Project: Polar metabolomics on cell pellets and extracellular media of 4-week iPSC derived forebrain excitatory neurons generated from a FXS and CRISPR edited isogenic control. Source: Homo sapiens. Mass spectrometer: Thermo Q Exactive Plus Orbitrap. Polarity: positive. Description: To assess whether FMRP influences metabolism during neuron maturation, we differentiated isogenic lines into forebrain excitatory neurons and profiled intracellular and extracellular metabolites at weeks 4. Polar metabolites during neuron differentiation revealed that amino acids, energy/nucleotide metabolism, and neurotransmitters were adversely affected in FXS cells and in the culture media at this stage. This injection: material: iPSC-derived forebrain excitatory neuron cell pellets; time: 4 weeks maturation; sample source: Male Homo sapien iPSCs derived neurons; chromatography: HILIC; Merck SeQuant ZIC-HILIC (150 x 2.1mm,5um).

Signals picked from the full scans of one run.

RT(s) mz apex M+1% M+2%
146 239.149 3.3e6 12 11
146 116.071 2.6e6 - -
146 156.139 1.9e6 - -
146 163.112 1.4e6 - -
146 285.133 1.3e6 17 -
146 104.071 1.1e6 - -
148 222.116 4.7e6 11 -
148 136.022 1.7e6 - -
148 307.115 1.5e6 19 -
148 149.096 1.4e6 - -
148 165.031 1.3e6 - -
149 114.092 4.8e6 - -
149 330.191 2.4e6 21 -
153 74.097 4.7e6 - -
155 104.107 4.2e6 6 -
162 88.076 4.5e6 - -
162 178.123 2.3e6 - -
162 338.146 1.9e6 15 -
166 332.331 2.1e6 26 -
168 138.092 1.5e6 10 -
169 151.097 1.7e6 7 -
172 79.022 6.4e6 - -
179 79.022 1.6e7 - -
181 79.022 1.9e7 - -
181 224.114 1.2e7 10 -
181 154.072 1.4e6 7 -
186 79.022 2.7e7 - -
191 171.149 3.2e6 - -
192 79.022 2.9e7 2 5
192 116.071 2.2e6 - -
194 123.056 5.5e6 6 -
200 202.180 4.1e6 12 -
202 246.170 2.0e7 14 -
218 74.097 5.4e6 - -
218 104.107 4.8e6 - -
220 170.081 1.9e7 8 1
220 113.108 1.9e6 - -
220 73.077 1.5e6 - -
221 152.071 2.4e6 9 -
221 72.081 1.4e6 - -
221 271.075 1.3e6 14 6
221 226.119 1.2e6 - -
225 88.076 4.3e6 - -
225 168.066 2.1e6 - -
225 150.055 1.9e6 11 -
227 104.107 2.9e6 - -
230 150.113 1.6e6 - -
231 233.158 3.6e6 - -
236 171.149 3.8e6 - -
238 232.155 3.0e7 - -
243 150.113 2.6e6 - -
244 123.056 1.3e6 - -
246 113.108 2.0e6 - -
246 268.104 1.6e6 10 -
249 150.113 4.5e6 6 -
253 123.056 1.3e6 - -
254 104.107 2.9e6 - -
254 113.108 1.9e6 - -
260 123.056 1.3e6 - -
262 74.097 5.0e6 - -
262 113.108 1.9e6 - -
262 79.022 1.5e6 - -
263 104.107 2.9e6 - -
263 136.062 2.4e6 7 -
264 220.118 3.6e7 10 1
264 202.108 1.4e6 10 -
266 305.125 2.5e6 - -
266 113.108 1.9e6 - -
272 171.149 3.1e6 - -
272 123.056 1.4e6 - -
273 114.067 7.3e6 5 -
273 242.100 5.7e6 10 17
273 121.084 5.2e6 - -
273 104.107 3.1e6 - -
273 103.055 2.2e6 - -
274 218.139 5.0e7 11 -
274 212.103 2.4e6 10 -
274 345.087 2.3e6 - -
274 113.108 1.9e6 - -
274 79.022 1.6e6 - -
274 245.096 1.2e6 12 -
276 74.097 6.1e6 - -
276 73.077 1.8e6 - -
280 234.077 2.9e6 - -
280 116.071 2.3e6 - -
282 120.076 1.2e6 - -
284 118.066 9.6e6 - -
284 171.113 3.1e6 - -
284 72.081 1.8e6 7 -
286 120.081 3.2e8 9 -
286 126.101 4.2e6 - -
286 149.060 4.0e6 13 -
286 91.055 2.3e6 11 -
286 121.078 1.1e6 - -
287 166.086 4.2e8 10 -
287 103.055 2.1e7 8 -
287 144.081 1.1e7 11 -
287 107.050 2.9e6 7 -
287 210.050 2.3e6 12 -
289 172.106 5.7e6 4 -
